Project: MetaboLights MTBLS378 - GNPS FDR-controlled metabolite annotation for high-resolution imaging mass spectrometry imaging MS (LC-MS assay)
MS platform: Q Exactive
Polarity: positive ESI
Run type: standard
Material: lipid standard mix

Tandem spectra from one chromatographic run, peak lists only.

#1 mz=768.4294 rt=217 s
{184.0736, 107}
{245.1987, 34}
{336.9503, 27}
{587.9416, 31}
{612.3104, 35}
{723.5242, 43}
{738.3876, 28}
{746.0496, 31}
{750.4199, 43}
{768.4341, 1000}

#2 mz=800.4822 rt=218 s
{85.9111, 439}
{97.0184, 498}
{98.9391, 443}
{135.8465, 520}
{407.9318, 638}
{543.3634, 632}
{604.6888, 635}
{654.6577, 597}
{723.6853, 1000}

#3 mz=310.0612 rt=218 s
{67.0806, 44}
{71.0557, 117}
{71.0598, 567}
{110.8810, 41}
{168.9622, 62}
{255.0665, 55}
{265.0037, 1000}
{283.0491, 66}
{305.8425, 48}

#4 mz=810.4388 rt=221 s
{71.0365, 38}
{71.0393, 307}
{184.0739, 150}
{467.9582, 28}
{579.4828, 29}
{583.1185, 29}
{654.3230, 38}
{776.4160, 35}
{792.4331, 42}
{810.4438, 1000}

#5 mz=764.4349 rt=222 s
{71.0799, 55}
{71.0841, 145}
{184.0741, 175}
{251.0496, 14}
{518.6067, 14}
{624.9509, 15}
{746.4194, 90}
{764.4358, 1000}

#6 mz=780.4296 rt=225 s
{104.1079, 34}
{184.0743, 141}
{218.8964, 36}
{241.7607, 34}
{401.9603, 34}
{544.8789, 40}
{632.8869, 37}
{723.6633, 41}
{762.4213, 58}
{780.4373, 1000}

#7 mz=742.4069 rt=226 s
{71.0418, 135}
{71.0462, 145}
{184.0745, 117}
{300.1922, 26}
{343.0357, 25}
{368.7040, 23}
{723.5510, 37}
{724.3917, 29}
{742.4069, 1000}

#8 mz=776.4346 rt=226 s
{104.1077, 19}
{184.0737, 106}
{636.3170, 8}
{664.2208, 6}
{676.3491, 32}
{708.1495, 6}
{723.7800, 10}
{742.4319, 19}
{758.4261, 119}
{776.4356, 1000}

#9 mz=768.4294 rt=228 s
{83.8739, 25}
{135.8559, 29}
{146.8445, 27}
{184.0740, 170}
{194.9681, 31}
{723.7196, 33}
{750.4131, 35}
{768.4333, 1000}

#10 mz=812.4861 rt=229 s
{111.0282, 418}
{177.0224, 458}
{190.0405, 494}
{337.8958, 508}
{593.4666, 564}
{723.6873, 1000}
{776.3461, 637}
{794.4650, 717}

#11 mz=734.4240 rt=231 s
{63.9237, 337}
{119.0172, 346}
{151.1497, 392}
{184.0731, 1000}
{392.8363, 490}
{492.0184, 453}
{664.5457, 508}
{723.6412, 920}

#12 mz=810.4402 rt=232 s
{71.0350, 58}
{71.0384, 418}
{184.0744, 140}
{287.6825, 32}
{439.4115, 36}
{503.1956, 46}
{697.5251, 41}
{723.4817, 58}
{792.4116, 42}
{810.4458, 1000}

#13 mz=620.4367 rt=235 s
{51.9896, 63}
{145.8932, 63}
{171.1435, 59}
{184.0743, 106}
{380.1630, 61}
{399.2351, 91}
{439.2698, 236}
{620.4360, 1000}

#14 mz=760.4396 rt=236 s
{83.0972, 218}
{116.9599, 214}
{160.0654, 186}
{184.0732, 256}
{236.2885, 185}
{334.3061, 208}
{377.4065, 210}
{423.3485, 234}
{743.4282, 1000}

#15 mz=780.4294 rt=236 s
{115.9024, 26}
{184.0736, 106}
{201.1901, 31}
{340.1312, 29}
{723.7783, 44}
{762.4297, 63}
{780.4367, 1000}

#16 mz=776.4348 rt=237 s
{104.1081, 21}
{160.8077, 5}
{184.0736, 118}
{459.9012, 5}
{636.3193, 19}
{676.3441, 9}
{723.7542, 8}
{742.4318, 28}
{758.4273, 152}
{776.4359, 1000}

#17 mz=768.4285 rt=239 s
{65.0798, 43}
{80.9208, 42}
{184.0743, 219}
{608.4308, 63}
{723.6511, 69}
{768.4344, 1000}

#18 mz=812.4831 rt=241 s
{157.8975, 55}
{184.0734, 59}
{249.0646, 60}
{308.7507, 61}
{676.2548, 72}
{812.4890, 1000}

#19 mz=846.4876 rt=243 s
{71.0371, 142}
{71.0415, 171}
{121.8306, 19}
{365.1975, 27}
{439.9236, 28}
{513.5883, 26}
{723.3861, 45}
{828.4894, 32}
{846.4883, 1000}

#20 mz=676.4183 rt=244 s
{116.1560, 53}
{181.9991, 54}
{224.7453, 62}
{253.1882, 66}
{286.1831, 69}
{458.1475, 81}
{676.4199, 1000}

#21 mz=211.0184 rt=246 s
{169.0254, 42}
{173.0030, 708}
{211.0189, 1000}

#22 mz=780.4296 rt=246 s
{184.0739, 119}
{192.9130, 25}
{244.8557, 22}
{293.2924, 29}
{364.8134, 24}
{428.7661, 25}
{515.7697, 27}
{723.6840, 31}
{762.4376, 52}
{780.4348, 1000}

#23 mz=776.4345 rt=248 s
{104.1077, 9}
{184.0734, 137}
{291.7700, 6}
{636.3156, 36}
{676.3453, 8}
{723.6593, 8}
{740.4194, 7}
{742.4330, 21}
{758.4249, 137}
{776.4352, 1000}

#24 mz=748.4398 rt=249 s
{184.0747, 93}
{210.0239, 25}
{294.3631, 27}
{434.0759, 26}
{455.6973, 24}
{620.9594, 24}
{632.9174, 27}
{723.6917, 37}
{730.4203, 118}
{748.4360, 1000}

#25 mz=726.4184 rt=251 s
{53.9185, 16}
{132.9547, 18}
{141.9131, 22}
{184.0738, 155}
{567.7690, 22}
{692.4124, 31}
{723.4953, 31}
{723.6089, 23}
{726.4183, 1000}

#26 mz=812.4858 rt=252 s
{116.9343, 53}
{211.0368, 64}
{249.1172, 65}
{723.5854, 108}
{776.3406, 80}
{794.4716, 121}
{812.4905, 1000}

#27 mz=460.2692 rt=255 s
{105.0344, 30}
{119.0865, 179}
{276.2342, 33}
{281.1405, 48}
{415.2114, 695}
{460.2699, 1000}

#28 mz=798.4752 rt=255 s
{113.1533, 49}
{152.8333, 43}
{188.7790, 50}
{403.9140, 68}
{481.5210, 54}
{542.0178, 55}
{723.7467, 89}
{786.1607, 66}
{798.4758, 1000}

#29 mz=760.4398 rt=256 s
{89.0683, 188}
{228.7378, 214}
{281.9224, 225}
{284.0635, 221}
{317.1113, 318}
{504.0392, 230}
{606.8594, 228}
{723.8313, 344}
{743.4296, 1000}

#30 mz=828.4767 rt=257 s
{184.0746, 41}
{190.0813, 39}
{250.2315, 36}
{257.8253, 38}
{300.0492, 35}
{367.1489, 45}
{530.3309, 38}
{723.5676, 59}
{810.4600, 57}
{828.4807, 1000}

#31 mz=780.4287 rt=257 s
{184.0738, 171}
{258.7441, 21}
{322.2874, 22}
{400.0475, 24}
{427.6629, 20}
{680.3412, 41}
{723.6659, 28}
{744.3926, 31}
{762.4226, 86}
{780.4326, 1000}

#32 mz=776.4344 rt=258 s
{184.0738, 123}
{233.8238, 7}
{566.2223, 7}
{602.6229, 7}
{636.3170, 27}
{676.3485, 12}
{723.6960, 13}
{742.4333, 25}
{758.4258, 108}
{776.4354, 1000}

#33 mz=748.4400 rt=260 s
{184.0751, 114}
{648.3616, 29}
{723.6191, 33}
{730.4280, 80}
{748.4384, 1000}

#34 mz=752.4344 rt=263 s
{130.0039, 22}
{131.1577, 26}
{166.8703, 26}
{184.0739, 171}
{232.9134, 30}
{440.1942, 31}
{573.2164, 28}
{723.8456, 32}
{734.4167, 37}
{752.4335, 1000}

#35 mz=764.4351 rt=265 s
{63.8975, 22}
{136.8672, 21}
{184.0739, 147}
{450.8260, 25}
{615.2148, 24}
{730.4271, 32}
{746.4311, 120}
{764.4354, 1000}

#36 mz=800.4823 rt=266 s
{71.0526, 117}
{71.0567, 508}
{121.9164, 41}
{146.8707, 50}
{350.3158, 53}
{396.1964, 54}
{800.4875, 1000}

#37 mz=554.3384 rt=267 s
{184.0733, 455}
{202.1974, 54}
{219.0975, 64}
{229.1610, 55}
{318.0958, 54}
{440.6724, 63}
{520.3289, 254}
{536.3217, 235}
{554.3375, 1000}

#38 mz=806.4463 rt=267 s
{184.0732, 84}
{244.7632, 69}
{284.7539, 65}
{347.7793, 87}
{608.4272, 70}
{614.9406, 77}
{723.6614, 86}
{731.4463, 66}
{780.8728, 73}
{806.4474, 1000}

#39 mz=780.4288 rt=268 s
{104.1075, 19}
{160.9319, 19}
{184.0743, 156}
{449.9645, 20}
{624.3176, 40}
{666.6611, 20}
{723.5759, 26}
{762.1089, 20}
{762.4332, 33}
{780.4310, 1000}

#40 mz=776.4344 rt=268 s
{184.0733, 128}
{190.0132, 6}
{231.1098, 8}
{318.9246, 8}
{597.1620, 8}
{723.6964, 10}
{740.4080, 8}
{742.4274, 37}
{758.4257, 120}
{776.4355, 1000}

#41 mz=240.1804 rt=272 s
{70.9675, 136}
{70.9709, 1000}
{116.8661, 62}
{163.8909, 74}
{195.1234, 577}
{223.2173, 73}

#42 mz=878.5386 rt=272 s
{71.0437, 119}
{184.0748, 45}
{360.2284, 9}
{375.8741, 11}
{478.0686, 10}
{634.3076, 10}
{723.4832, 14}
{842.5281, 34}
{860.5267, 118}
{878.5380, 1000}

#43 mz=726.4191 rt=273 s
{64.0766, 27}
{110.8883, 27}
{169.9892, 29}
{179.1168, 28}
{184.0742, 155}
{533.4802, 41}
{570.3075, 45}
{626.3257, 41}
{723.6577, 40}
{726.4200, 1000}

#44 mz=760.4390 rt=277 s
{64.8930, 191}
{86.8834, 159}
{90.0529, 173}
{104.8774, 184}
{493.3678, 227}
{552.3299, 217}
{697.1852, 231}
{723.6154, 415}
{743.4288, 1000}
{748.2306, 257}

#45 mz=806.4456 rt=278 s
{184.0734, 159}
{446.4202, 70}
{492.4342, 80}
{514.3515, 85}
{723.5767, 129}
{806.4471, 1000}

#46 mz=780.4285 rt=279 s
{163.0956, 43}
{183.1100, 46}
{184.0744, 185}
{436.5236, 54}
{458.1895, 54}
{466.4460, 54}
{520.5640, 47}
{723.6169, 89}
{762.4346, 64}
{780.4363, 1000}

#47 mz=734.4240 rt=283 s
{59.0371, 847}
{75.0973, 873}
{91.8670, 858}
{168.8471, 912}
{255.8230, 984}
{346.6859, 1000}

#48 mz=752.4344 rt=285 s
{184.0739, 188}
{368.1528, 45}
{487.4116, 40}
{734.4213, 61}
{752.4304, 1000}

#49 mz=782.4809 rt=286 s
{61.9137, 30}
{68.9572, 35}
{74.8970, 33}
{184.0741, 149}
{196.8236, 36}
{226.8641, 38}
{299.0398, 38}
{723.6987, 52}
{782.4858, 1000}

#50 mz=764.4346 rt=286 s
{55.0562, 18}
{67.9709, 19}
{184.0739, 189}
{344.3221, 28}
{679.1121, 32}
{723.8165, 30}
{746.4183, 128}
{764.4354, 1000}

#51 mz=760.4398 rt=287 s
{117.0149, 144}
{125.8364, 191}
{130.0418, 147}
{188.1506, 176}
{478.9109, 215}
{526.4394, 232}
{539.0538, 211}
{572.8365, 186}
{723.5623, 236}
{743.4300, 1000}

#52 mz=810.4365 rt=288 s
{95.8574, 248}
{184.0739, 1000}
{213.8714, 250}
{251.2346, 296}
{440.4980, 362}
{723.7782, 360}

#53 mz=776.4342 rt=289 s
{164.0625, 157}
{184.0745, 952}
{568.8414, 209}
{723.7916, 302}
{743.4321, 269}
{759.4288, 1000}

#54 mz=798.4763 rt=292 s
{184.0735, 58}
{265.9030, 39}
{267.2975, 41}
{379.9716, 46}
{407.4706, 43}
{635.3120, 45}
{636.2507, 48}
{650.2933, 47}
{723.7665, 61}
{798.4768, 1000}

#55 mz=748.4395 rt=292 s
{184.0746, 103}
{463.4472, 22}
{630.3721, 27}
{662.0165, 23}
{674.5388, 21}
{700.9784, 21}
{713.6852, 24}
{730.4360, 100}
{748.4378, 1000}

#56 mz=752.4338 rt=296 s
{184.0737, 101}
{217.1432, 55}
{316.9034, 45}
{322.7131, 52}
{325.3002, 53}
{450.2358, 47}
{723.6654, 69}
{734.4247, 59}
{752.4333, 1000}

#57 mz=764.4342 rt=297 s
{53.9276, 21}
{95.0963, 22}
{121.8394, 21}
{184.0738, 211}
{380.8888, 25}
{615.5333, 26}
{712.5668, 30}
{723.7435, 36}
{746.4257, 109}
{764.4361, 1000}

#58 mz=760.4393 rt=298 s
{61.3117, 221}
{62.5341, 220}
{72.5699, 1000}
{90.2152, 211}
{98.3644, 203}
{99.7629, 202}
{188.7050, 224}
{692.0791, 271}
{723.7280, 457}
{743.4252, 922}

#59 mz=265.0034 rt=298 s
{237.9921, 25}
{241.9874, 60}
{256.0031, 727}
{265.0036, 1000}

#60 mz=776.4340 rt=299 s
{71.0343, 22}
{71.0383, 112}
{184.0736, 111}
{247.7984, 10}
{443.1789, 10}
{620.3246, 12}
{637.2292, 10}
{742.4228, 28}
{758.4241, 109}
{776.4349, 1000}
